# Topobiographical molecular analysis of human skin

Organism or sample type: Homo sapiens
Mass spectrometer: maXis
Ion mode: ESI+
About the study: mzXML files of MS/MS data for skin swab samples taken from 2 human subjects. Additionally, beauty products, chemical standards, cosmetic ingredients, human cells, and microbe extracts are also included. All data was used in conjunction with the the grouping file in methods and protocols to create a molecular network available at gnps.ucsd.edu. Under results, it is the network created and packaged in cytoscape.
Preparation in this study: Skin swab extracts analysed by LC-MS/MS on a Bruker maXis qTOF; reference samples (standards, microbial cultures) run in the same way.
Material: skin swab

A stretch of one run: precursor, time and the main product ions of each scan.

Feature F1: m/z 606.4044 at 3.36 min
(600.9939 57)
(600.4941 98)
(599.0168 29)
(598.5157 62)
(598.0150 100)
(481.3884 26)
(437.3500 31)
(393.3125 25)
(305.2373 31)
(133.1214 44)

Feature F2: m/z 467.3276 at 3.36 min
(462.3884 12)
(461.8886 35)
(461.3877 91)
(459.9091 20)
(459.4092 55)
(458.9085 100)
(456.8931 12)
(450.3948 24)
(177.1585 15)
(133.1212 19)

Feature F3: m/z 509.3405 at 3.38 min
(504.2763 15)
(503.7771 26)
(503.2778 79)
(501.7999 13)
(501.2999 49)
(500.7997 100)
(492.7854 11)
(492.2848 27)
(177.1116 14)
(133.0846 27)

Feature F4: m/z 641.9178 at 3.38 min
(640.3503 36)
(639.8237 50)
(639.3480 68)
(638.8241 89)
(638.3127 46)
(633.8704 94)
(633.3674 57)
(393.2053 48)
(177.1122 42)
(133.0838 100)

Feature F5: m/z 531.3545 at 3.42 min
(526.2874 13)
(525.7922 22)
(525.2886 48)
(523.3127 38)
(522.8113 100)
(481.2617 10)
(375.1966 9)
(133.0848 11)
(122.0644 15)
(111.0423 9)

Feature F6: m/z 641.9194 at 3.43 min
(634.3757 22)
(633.8727 34)
(633.3698 41)
(525.2892 26)
(481.2629 33)
(437.2352 20)
(393.2128 18)
(349.1844 30)
(177.1103 35)
(133.0858 100)

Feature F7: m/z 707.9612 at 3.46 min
(704.8726 27)
(704.3532 28)
(699.9124 26)
(699.4065 32)
(677.3604 26)
(481.2626 27)
(437.2327 21)
(349.1819 22)
(177.1104 41)
(133.0853 100)

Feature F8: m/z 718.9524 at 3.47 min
(717.4395 17)
(716.9371 60)
(716.4337 100)
(707.9184 17)
(525.2880 15)
(481.2616 14)
(327.1991 14)
(283.1732 19)
(177.1124 17)
(133.0853 53)

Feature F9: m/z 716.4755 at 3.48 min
(708.4207 32)
(707.9213 61)
(569.3115 23)
(525.2841 46)
(481.2596 28)
(437.2369 22)
(393.2120 25)
(349.1810 20)
(177.1111 36)
(133.0858 100)

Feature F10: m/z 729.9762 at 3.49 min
(728.4089 31)
(727.3911 38)
(726.8886 43)
(726.3624 18)
(721.4208 25)
(481.2610 22)
(437.2281 25)
(349.1825 23)
(177.1122 34)
(133.0853 100)

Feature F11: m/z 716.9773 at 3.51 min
(710.4012 31)
(708.4248 28)
(707.9221 47)
(569.3159 22)
(525.2889 38)
(481.2615 35)
(437.2365 30)
(393.2092 31)
(177.1127 27)
(133.0861 100)

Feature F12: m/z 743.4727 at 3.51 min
(741.9278 43)
(741.4264 81)
(740.9254 100)
(740.3979 19)
(732.4155 9)
(525.2894 9)
(481.2632 8)
(437.2383 7)
(177.1116 14)
(133.0859 33)

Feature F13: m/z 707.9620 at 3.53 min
(699.4138 33)
(569.3121 22)
(525.2866 21)
(481.2613 34)
(437.2349 24)
(393.2086 20)
(283.1752 21)
(177.1125 37)
(175.0949 27)
(133.0859 100)

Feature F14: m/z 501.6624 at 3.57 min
(496.2914 100)
(495.9578 84)
(481.2624 26)
(459.2773 22)
(437.2370 32)
(239.1473 29)
(221.1388 24)
(195.1242 22)
(177.1120 50)
(133.0861 86)

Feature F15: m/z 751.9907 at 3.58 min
(743.9377 19)
(743.4339 38)
(569.3126 23)
(525.2902 32)
(481.2609 31)
(437.2358 39)
(393.2084 30)
(177.1130 52)
(133.0866 100)
(131.0709 22)

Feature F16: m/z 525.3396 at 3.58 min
(523.6349 98)
(522.3203 49)
(518.2969 41)
(517.9613 69)
(516.9757 42)
(516.3089 47)
(415.2525 43)
(327.2015 39)
(177.1114 70)
(133.0855 100)

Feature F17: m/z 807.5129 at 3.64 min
(805.9932 20)
(805.4894 60)
(804.9918 100)
(804.4871 97)
(569.3120 15)
(525.2851 20)
(481.2628 17)
(437.2343 14)
(177.1120 22)
(133.0858 59)

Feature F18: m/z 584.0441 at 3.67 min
(582.3374 87)
(581.0226 54)
(580.6871 82)
(481.2634 35)
(459.2802 60)
(371.2285 50)
(327.2024 58)
(283.1749 45)
(177.1115 52)
(133.0859 100)

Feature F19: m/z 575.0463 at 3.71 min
(572.3057 25)
(570.3216 35)
(570.0009 27)
(569.3231 47)
(568.0004 34)
(525.2856 30)
(481.2622 39)
(437.2317 29)
(261.1308 30)
(133.0849 100)

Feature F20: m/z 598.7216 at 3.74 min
(597.0139 39)
(596.0339 28)
(595.3648 29)
(415.2513 27)
(371.2285 25)
(283.1751 29)
(239.1485 19)
(221.1390 21)
(177.1126 53)
(133.0856 100)

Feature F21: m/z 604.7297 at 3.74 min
(603.0249 80)
(602.6916 93)
(599.0124 50)
(598.6838 58)
(597.0164 44)
(525.2893 55)
(481.2606 47)
(437.2326 48)
(177.1105 49)
(133.0858 100)

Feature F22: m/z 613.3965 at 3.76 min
(611.6933 89)
(610.7079 27)
(610.3696 32)
(610.0385 41)
(459.2792 21)
(371.2276 35)
(283.1758 25)
(265.1629 25)
(177.1122 44)
(133.0853 100)

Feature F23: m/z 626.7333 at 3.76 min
(625.0499 89)
(624.7150 100)
(620.6940 22)
(619.3667 25)
(619.0385 21)
(525.2877 23)
(459.2782 15)
(415.2517 14)
(177.1121 22)
(133.0853 52)

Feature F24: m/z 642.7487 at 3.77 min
(641.0402 100)
(640.6914 26)
(640.3945 21)
(639.7231 85)
(639.3855 37)
(635.7079 28)
(634.0444 27)
(371.2229 31)
(177.1099 25)
(133.0856 59)

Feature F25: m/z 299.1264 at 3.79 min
(297.1479 45)
(297.0590 34)
(275.2547 54)
(263.1582 35)
(258.2489 65)
(257.2452 100)
(239.2405 46)
(235.0836 33)
(181.0966 29)
(120.0867 29)

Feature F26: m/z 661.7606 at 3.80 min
(660.0719 100)
(659.7395 58)
(657.3738 60)
(656.0496 72)
(655.7192 56)
(654.3943 59)
(569.3157 63)
(525.2928 51)
(177.1140 49)
(133.0860 80)

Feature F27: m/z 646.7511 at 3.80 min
(644.0473 58)
(643.3849 79)
(643.0499 98)
(642.7023 62)
(641.7029 54)
(641.3719 68)
(569.3116 56)
(481.2574 68)
(177.1132 50)
(133.0862 100)

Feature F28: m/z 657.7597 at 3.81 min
(656.0546 51)
(655.7160 26)
(655.3713 29)
(654.4036 24)
(654.0648 23)
(569.3121 26)
(481.2637 41)
(437.2338 23)
(221.1405 31)
(133.0856 100)

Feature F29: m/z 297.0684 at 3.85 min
(257.2474 100)
(257.0058 46)
(255.0093 79)
(202.9846 45)
(200.9857 59)
(184.9924 36)
(176.0407 64)
(160.9721 94)
(158.9772 99)
(109.0759 37)

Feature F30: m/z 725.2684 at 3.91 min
(503.3028 20)
(420.1389 30)
(419.1307 100)
(393.2028 21)
(390.0848 46)
(389.0852 84)
(361.0917 18)
(331.1742 18)
(219.1200 18)
(133.0850 26)

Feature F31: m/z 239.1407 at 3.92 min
(216.9505 6)
(192.0698 6)
(191.1396 5)
(165.0792 9)
(164.0769 24)
(163.0758 100)
(123.1167 5)
(106.0366 5)
(105.0332 48)
(96.0871 6)

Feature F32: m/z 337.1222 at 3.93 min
(335.2246 85)
(335.1213 93)
(321.2519 89)
(303.1898 81)
(235.0007 81)
(227.1381 78)
(210.1493 89)
(193.1266 85)
(190.1349 100)
(151.9906 89)

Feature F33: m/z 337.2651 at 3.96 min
(335.2178 48)
(303.1673 35)
(279.2437 69)
(263.1643 40)
(250.0532 35)
(235.1842 37)
(234.1824 100)
(220.0903 35)
(126.0581 45)
(95.0472 35)

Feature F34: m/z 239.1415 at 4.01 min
(164.0778 16)
(163.0756 100)
(106.0368 4)
(105.0337 42)

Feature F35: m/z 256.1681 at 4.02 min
(164.0763 12)
(163.0746 100)
(105.0327 34)

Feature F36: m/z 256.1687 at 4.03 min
(239.1483 8)
(191.1094 7)
(165.0826 9)
(164.0784 13)
(163.1088 6)
(163.0743 100)
(110.1007 6)
(106.0416 7)
(105.0329 31)
(101.0590 6)

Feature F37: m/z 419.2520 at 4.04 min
(402.2140 22)
(401.2170 79)
(383.2049 58)
(246.1390 15)
(245.1378 100)
(231.1222 47)
(227.1250 49)
(213.1109 33)
(189.1104 20)
(125.0634 10)

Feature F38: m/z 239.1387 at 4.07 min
(205.0818 4)
(200.0789 5)
(186.0614 4)
(164.0782 11)
(163.0759 100)
(162.9973 4)
(117.0902 4)
(106.0364 13)
(105.0333 57)
(95.0706 4)

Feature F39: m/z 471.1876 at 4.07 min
(468.2680 100)
(347.1989 75)
(277.1495 91)
(247.1508 66)
(185.1324 66)
(183.1602 66)
(148.0435 78)
(134.0967 72)
(121.0409 75)
(106.0356 72)

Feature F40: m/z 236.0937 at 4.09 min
(163.0751 100)
(117.0910 14)
(105.0326 27)

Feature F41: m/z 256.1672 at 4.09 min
(239.1300 10)
(164.0769 11)
(163.0752 100)
(123.0417 6)
(117.0905 15)
(105.0337 19)

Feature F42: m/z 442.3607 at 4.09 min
(439.2409 100)
(434.0082 76)
(427.2359 83)
(426.3276 79)
(416.1333 83)
(199.1491 83)
(175.1351 83)
(169.0840 83)
(127.0737 90)
(117.0917 79)

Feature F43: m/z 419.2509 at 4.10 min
(402.2220 47)
(401.2167 100)
(383.2073 33)
(245.1380 30)
(231.1224 34)
(228.1300 17)
(227.1259 52)
(217.1386 19)
(213.1125 33)
(157.0829 16)

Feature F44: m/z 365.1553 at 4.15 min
(363.2506 78)
(346.1512 78)
(323.1784 74)
(299.0706 74)
(275.1276 85)
(268.0798 85)
(253.1029 100)
(247.1477 78)
(186.1509 78)
(109.1079 82)

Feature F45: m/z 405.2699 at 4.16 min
(403.2373 10)
(388.2404 30)
(387.2370 100)
(370.2338 9)
(369.2281 26)
(245.1383 31)
(228.1341 10)
(227.1271 27)
(217.1428 21)
(189.1108 15)

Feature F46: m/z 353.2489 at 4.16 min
(351.2195 100)
(351.1960 44)
(333.1819 41)
(328.0980 34)
(318.3154 42)
(257.1053 37)
(209.0211 33)
(159.1093 37)
(151.1096 34)
(141.1161 33)

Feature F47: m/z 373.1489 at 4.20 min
(343.0844 56)
(328.0558 27)
(327.0495 74)
(315.0837 31)
(299.0540 82)
(285.0382 38)
(271.0600 40)
(181.0127 53)
(163.0721 28)
(153.0171 100)

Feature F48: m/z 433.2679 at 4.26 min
(416.2327 14)
(415.2327 88)
(398.2235 14)
(397.2214 26)
(246.1417 29)
(245.1388 100)
(228.1329 17)
(227.1276 75)
(189.1114 11)
(171.1025 15)

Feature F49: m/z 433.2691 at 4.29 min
(416.2346 24)
(415.2327 66)
(398.2208 15)
(397.2234 20)
(246.1418 14)
(245.1384 100)
(231.1180 16)
(227.1278 88)
(189.1097 13)
(171.1001 33)

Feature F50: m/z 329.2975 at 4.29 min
(291.1967 9)
(265.1695 6)
(260.1351 7)
(227.2202 8)
(226.2170 100)
(183.1064 6)
(156.1464 6)
(149.0585 29)
(130.0753 7)
(98.0597 7)

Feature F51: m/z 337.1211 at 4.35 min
(335.1429 85)
(301.1403 78)
(295.0884 93)
(277.1497 82)
(219.1699 82)
(209.1129 100)
(193.0989 78)
(169.1200 74)
(156.0777 74)
(93.0440 78)

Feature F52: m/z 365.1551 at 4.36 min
(363.2068 100)
(345.2564 48)
(345.1965 63)
(259.0488 50)
(257.1548 48)
(185.0672 50)
(121.0359 52)
(120.0781 57)
(105.0041 52)
(92.0571 50)

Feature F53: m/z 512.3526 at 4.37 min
(489.3070 18)
(364.2076 8)
(363.2044 100)
(345.1949 37)
(327.1833 21)
(237.1004 26)
(219.0889 23)
(201.0793 26)
(183.0692 20)
(177.1136 9)

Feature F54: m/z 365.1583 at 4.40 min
(363.3257 67)
(363.1746 81)
(345.1909 70)
(343.1651 58)
(170.0988 58)
(163.0759 100)
(158.0851 58)
(157.0892 53)
(97.0660 53)
(93.0690 65)

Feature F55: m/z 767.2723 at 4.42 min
(397.1232 5)
(396.1138 20)
(395.1090 100)
(365.0634 11)

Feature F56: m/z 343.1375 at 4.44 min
(328.0959 34)
(313.0692 45)
(312.0652 23)
(285.0757 55)
(249.1848 31)
(181.0146 25)
(171.1016 29)
(163.0743 100)
(153.0174 83)
(105.0332 52)

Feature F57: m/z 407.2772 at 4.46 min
(387.2384 93)
(365.0980 94)
(331.1985 68)
(274.0699 50)
(271.1648 65)
(255.1344 48)
(221.1406 44)
(139.0501 100)
(121.0393 76)
(116.0730 46)

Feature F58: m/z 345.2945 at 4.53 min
(227.2197 15)
(226.2171 100)
(163.0760 7)

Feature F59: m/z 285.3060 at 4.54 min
(241.2352 21)
(240.2325 100)

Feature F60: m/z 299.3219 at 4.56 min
(275.2527 6)
(257.2469 19)
(257.1144 6)
(241.2332 12)
(240.2332 100)
(238.2172 8)
(237.1064 6)
(197.1203 7)
(183.0204 8)
(133.0948 6)

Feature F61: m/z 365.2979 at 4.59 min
(363.2794 12)
(321.2894 16)
(308.2738 27)
(307.2710 64)
(263.2163 14)
(262.2146 100)
(241.2311 13)
(240.2300 24)
(209.1349 10)
(126.0512 44)

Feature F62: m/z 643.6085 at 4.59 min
(344.2979 18)
(343.2949 80)
(302.2881 4)
(301.2854 14)
(241.2349 18)
(240.2321 100)

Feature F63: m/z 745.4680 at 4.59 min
(344.2986 20)
(343.2945 68)
(241.2343 26)
(240.2321 100)

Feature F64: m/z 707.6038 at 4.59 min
(704.5585 8)
(533.9172 12)
(533.4157 7)
(366.2806 17)
(365.2767 100)
(308.2721 8)
(307.2722 26)
(262.2140 15)
(241.2342 15)
(240.2320 47)

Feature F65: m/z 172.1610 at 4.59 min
(170.1554 22)
(168.1400 21)
(152.1475 27)
(142.1220 86)
(139.0148 19)
(129.0974 39)
(128.1059 100)
(122.0886 22)
(114.0907 35)
(97.9907 19)

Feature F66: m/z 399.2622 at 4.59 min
(357.0562 84)
(328.0569 64)
(326.0861 60)
(325.0708 68)
(311.0499 100)
(299.0480 62)
(227.1267 64)
(178.0674 58)
(153.0183 64)
(109.0974 94)

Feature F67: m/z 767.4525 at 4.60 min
(765.5757 5)
(366.2789 26)
(365.2774 100)
(343.2954 11)
(307.2699 12)
(262.2163 6)
(240.2324 17)

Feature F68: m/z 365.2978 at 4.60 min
(363.2708 22)
(362.7671 19)
(349.2546 18)
(308.2779 15)
(307.2714 52)
(263.2238 14)
(241.2368 32)
(240.2308 100)
(183.1736 13)
(126.0518 14)

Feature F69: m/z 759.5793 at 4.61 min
(583.5291 6)
(366.3028 6)
(365.2763 25)
(344.2976 24)
(343.2943 65)
(242.2307 7)
(241.2353 24)
(240.2323 100)
(137.0643 7)
(124.0825 7)

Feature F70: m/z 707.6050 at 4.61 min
(705.0644 5)
(366.2809 22)
(365.2776 100)
(307.2729 16)
(262.2133 14)
(240.2315 10)
(126.0529 4)

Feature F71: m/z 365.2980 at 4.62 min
(349.2121 19)
(321.2838 13)
(308.2723 15)
(307.2712 93)
(263.2219 16)
(262.2140 100)
(241.2317 16)
(240.2307 20)
(157.1226 15)
(126.0529 75)

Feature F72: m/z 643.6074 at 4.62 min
(365.2810 12)
(344.2981 18)
(343.2942 100)
(336.1923 9)
(301.2829 20)
(241.2343 12)
(240.2319 97)
(190.1197 10)
(183.1742 9)
(133.0869 12)

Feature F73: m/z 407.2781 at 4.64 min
(405.2630 100)
(389.2342 45)
(388.2392 52)
(299.1391 43)
(241.0656 45)
(211.0266 96)
(145.1044 48)
(139.0522 66)
(122.0468 46)
(121.0379 39)

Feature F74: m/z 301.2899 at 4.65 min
(242.2379 10)
(241.2356 22)
(240.2321 100)

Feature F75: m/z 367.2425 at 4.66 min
(365.2783 23)
(365.1364 100)
(350.2218 19)
(349.2101 45)
(326.1129 10)
(275.2000 10)
(240.2308 11)
(147.0544 15)
(135.1139 14)
(121.0403 11)

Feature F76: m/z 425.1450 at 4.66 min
(412.0996 16)
(410.0965 100)
(396.0783 12)
(395.0741 38)
(324.1376 11)
(276.1673 12)
(249.1238 12)
(231.1075 12)
(149.0328 11)
(136.0932 12)

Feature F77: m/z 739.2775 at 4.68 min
(427.1242 15)
(426.1241 25)
(425.1188 100)
(414.0029 12)
(395.0750 33)
(338.1108 32)
(337.1043 74)
(336.2258 15)
(335.2190 44)
(335.1813 16)

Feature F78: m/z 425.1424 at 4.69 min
(423.2435 24)
(412.9601 25)
(410.0951 100)
(406.2442 27)
(395.0716 78)
(366.1003 25)
(337.1739 24)
(309.1902 25)
(245.1391 26)
(195.0768 30)

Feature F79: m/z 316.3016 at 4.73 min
(314.0455 9)
(298.2742 15)
(281.2645 34)
(280.2621 100)
(262.9971 9)
(261.0034 9)
(248.1334 8)
(197.1880 14)
(149.0592 71)
(105.0340 10)

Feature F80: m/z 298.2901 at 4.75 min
(281.2662 14)
(280.2622 100)
(275.2642 20)
(263.2355 13)
(259.2509 12)
(258.2491 8)
(257.2480 32)
(247.0603 9)
(240.2325 35)
(239.2374 10)

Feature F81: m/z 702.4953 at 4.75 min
(409.1581 10)
(408.1742 9)
(318.2890 10)
(317.2875 10)
(316.2841 100)
(298.2757 10)
(281.2642 22)
(280.2617 35)
(278.2502 17)
(263.2464 8)

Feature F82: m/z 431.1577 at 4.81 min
(401.0763 100)
(371.0330 65)
(359.0797 63)
(358.0675 90)
(357.0648 88)
(345.0586 81)
(341.0650 73)
(339.0503 73)
(310.0098 88)
(301.1201 65)

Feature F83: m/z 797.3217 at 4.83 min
(584.9900 8)
(456.1331 16)
(455.1309 35)
(425.0845 8)
(366.1363 11)
(365.2764 7)
(365.1869 8)
(365.1361 100)
(219.1311 7)
(123.0791 8)

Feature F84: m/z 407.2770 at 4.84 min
(395.2118 40)
(390.2443 45)
(389.2468 100)
(374.2376 36)
(339.2245 33)
(305.1870 40)
(276.0911 39)
(155.1788 34)
(122.0424 36)
(121.0427 31)

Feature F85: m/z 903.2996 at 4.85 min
(473.1118 16)
(472.1126 26)
(471.1041 100)
(434.1611 9)
(432.1584 12)
(401.1110 10)
(355.1717 10)
(310.6608 10)
(215.1328 10)
(201.1308 12)

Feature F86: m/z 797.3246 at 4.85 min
(615.3363 8)
(473.1648 8)
(456.1301 14)
(455.1348 57)
(425.0839 22)
(397.0923 8)
(367.2122 12)
(366.1378 25)
(365.2283 13)
(365.1360 100)

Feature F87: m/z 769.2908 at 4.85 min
(734.6363 10)
(455.1312 63)
(425.0850 15)
(341.2003 10)
(338.1065 28)
(337.1028 100)
(336.2240 15)
(335.2213 67)
(333.2027 11)
(279.8467 9)

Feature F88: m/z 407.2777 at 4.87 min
(405.2549 24)
(390.2476 36)
(389.2439 100)
(353.2748 18)
(353.2187 19)
(347.0951 18)
(288.1053 18)
(265.1549 19)
(121.0376 96)
(119.0855 16)

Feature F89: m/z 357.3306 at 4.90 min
(343.2020 5)
(287.2705 5)
(255.2518 22)
(254.2476 100)
(164.0777 4)
(163.0755 10)

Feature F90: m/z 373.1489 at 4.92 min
(358.0996 92)
(343.0842 87)
(340.0854 79)
(300.0630 100)
(296.0705 100)
(272.0689 89)
(265.0445 74)
(240.2253 92)
(225.0529 89)
(135.0421 92)

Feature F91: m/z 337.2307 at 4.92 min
(335.2099 30)
(319.2007 100)
(314.0462 23)
(288.0813 23)
(209.1301 22)
(189.9649 28)
(149.0926 29)
(147.1182 33)
(121.0383 24)
(109.0829 31)

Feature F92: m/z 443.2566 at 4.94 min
(413.1998 10)
(409.3028 6)
(400.1720 21)
(399.1709 100)
(372.1351 7)
(371.1423 7)
(369.1332 6)
(365.0598 5)
(355.1055 19)
(347.1020 5)

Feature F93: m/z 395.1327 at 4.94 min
(393.2249 36)
(386.1107 32)
(380.0877 100)
(366.0656 40)
(365.0649 44)
(355.1302 31)
(191.1367 32)
(148.9857 32)
(134.0872 39)
(110.1048 31)

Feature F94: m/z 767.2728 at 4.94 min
(397.1152 5)
(396.1114 24)
(395.1094 100)
(366.0661 8)
(365.0623 34)

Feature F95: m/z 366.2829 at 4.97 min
(350.1945 10)
(349.2537 33)
(348.2537 100)
(239.1523 10)
(229.1929 12)
(227.1739 10)
(212.1280 16)
(210.1067 16)
(138.9374 12)
(134.0971 11)

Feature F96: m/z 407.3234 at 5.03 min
(405.2268 48)
(396.1294 39)
(389.2451 100)
(308.6841 36)
(157.1241 46)
(148.0772 49)
(140.0505 36)
(139.0453 46)
(117.0857 36)
(93.0422 54)

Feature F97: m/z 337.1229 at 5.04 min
(335.2211 100)
(299.0945 44)
(281.1167 46)
(220.0096 44)
(189.1301 54)
(151.1144 42)
(143.8785 46)
(122.0710 48)
(105.0359 58)
(105.0001 42)

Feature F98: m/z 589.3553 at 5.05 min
(571.3109 85)
(553.3017 33)
(415.2302 43)
(401.2206 100)
(397.2271 24)
(383.2065 45)
(228.1325 25)
(227.1264 54)
(213.1123 42)
(107.0846 21)

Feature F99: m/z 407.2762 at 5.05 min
(390.2446 28)
(389.2404 100)
(251.2007 21)
(229.1439 26)
(217.0939 24)
(195.1015 24)
(171.1375 23)
(158.1275 24)
(121.0389 79)
(105.0713 20)

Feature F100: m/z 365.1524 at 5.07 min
(349.2563 38)
(348.2538 100)
(345.1828 22)
(304.2016 20)
(263.2063 21)
(243.0998 26)
(165.0853 21)
(122.1062 19)
(122.0294 26)
(101.0411 22)

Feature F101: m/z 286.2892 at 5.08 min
(269.2674 12)
(268.2627 100)
(250.2514 12)
(243.2469 10)
(240.2333 14)
(238.2532 28)
(227.0244 9)
(217.1927 13)
(207.1054 10)
(137.0970 9)

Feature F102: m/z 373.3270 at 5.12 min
(371.1864 4)
(357.2206 6)
(349.9418 5)
(261.1267 5)
(256.2546 4)
(255.2507 29)
(254.2480 100)
(217.1467 5)
(183.1413 4)
(111.0783 4)

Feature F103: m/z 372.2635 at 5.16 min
(370.2924 6)
(357.2126 7)
(356.2130 16)
(340.1794 7)
(329.2079 4)
(270.2686 7)
(269.2666 25)
(268.2633 100)
(254.2467 14)
(251.1564 4)

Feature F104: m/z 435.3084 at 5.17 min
(433.2173 43)
(433.1567 39)
(418.2795 34)
(417.2741 55)
(416.2171 41)
(415.2036 63)
(135.0809 49)
(121.0396 100)
(119.0845 55)
(107.0795 27)

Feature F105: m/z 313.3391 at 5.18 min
(311.2114 15)
(293.1146 14)
(285.9866 14)
(279.2420 15)
(269.2772 14)
(268.2657 100)
(214.1476 14)
(203.9417 14)
(187.1750 16)
(149.0609 42)

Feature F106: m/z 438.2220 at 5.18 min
(436.3599 26)
(436.2886 100)
(435.2827 62)
(418.2796 50)
(412.7579 20)
(311.1414 19)
(303.1173 28)
(218.1030 22)
(135.0793 19)
(120.0847 19)

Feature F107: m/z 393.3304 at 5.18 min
(391.2116 100)
(390.8058 90)
(390.2945 45)
(349.3212 61)
(335.3049 65)
(290.2452 67)
(282.2902 45)
(268.2578 45)
(133.0879 43)
(126.0513 47)

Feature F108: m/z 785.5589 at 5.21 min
(372.3287 26)
(371.3271 100)
(270.2665 4)
(269.2668 12)
(268.2637 77)

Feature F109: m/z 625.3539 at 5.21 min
(587.3148 67)
(437.2125 79)
(416.2385 58)
(337.1007 63)
(318.6876 58)
(195.1265 67)
(191.0214 53)
(179.0930 56)
(165.0519 51)
(97.1006 100)

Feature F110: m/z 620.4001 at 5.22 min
(603.3316 14)
(587.3214 12)
(586.3336 30)
(585.3316 41)
(567.3181 39)
(416.2325 15)
(415.2316 100)
(397.2217 48)
(227.1268 37)
(125.0957 25)

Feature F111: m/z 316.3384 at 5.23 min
(314.3235 28)
(297.1789 16)
(239.1432 18)
(215.9267 16)
(149.0584 100)
(141.0923 16)
(121.1020 17)
(113.1337 18)
(105.0693 16)
(105.0335 23)

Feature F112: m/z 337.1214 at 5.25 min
(335.2197 100)
(326.7128 11)
(286.1042 12)
(259.1707 14)
(253.2611 11)
(189.1603 12)
(189.0892 12)
(178.1551 13)
(169.0995 12)
(123.1145 11)

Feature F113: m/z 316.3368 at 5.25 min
(301.9242 50)
(276.0847 48)
(273.1637 43)
(264.2104 43)
(239.1679 44)
(173.0233 43)
(149.0605 100)
(125.0634 39)
(124.1181 39)
(111.0457 39)

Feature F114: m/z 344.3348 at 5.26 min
(326.3011 17)
(310.3035 18)
(309.2907 36)
(308.2950 100)
(289.2333 12)
(240.2305 35)
(164.0829 15)
(163.0760 68)
(106.0368 17)
(105.0334 26)

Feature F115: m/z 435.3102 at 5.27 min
(418.2778 56)
(417.2739 100)
(415.2064 39)
(345.0533 32)
(141.1113 35)
(122.0424 49)
(121.0403 91)
(119.0851 82)
(115.0790 34)
(105.0754 38)

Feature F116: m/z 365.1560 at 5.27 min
(363.2562 71)
(363.2090 100)
(321.2260 82)
(293.2063 59)
(273.1457 62)
(231.0681 59)
(167.1042 65)
(160.0736 62)
(143.1044 71)
(115.1110 65)

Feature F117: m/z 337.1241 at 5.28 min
(335.2178 100)
(334.6699 23)
(327.7519 27)
(319.2237 23)
(277.0929 19)
(264.0583 21)
(236.0938 21)
(220.1747 22)
(218.1203 19)
(97.1012 20)

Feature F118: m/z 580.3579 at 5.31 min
(578.3409 20)
(577.3441 14)
(543.3741 14)
(339.2051 12)
(338.1085 35)
(337.1045 100)
(336.2207 13)
(335.2193 45)
(196.8828 12)
(188.1089 13)
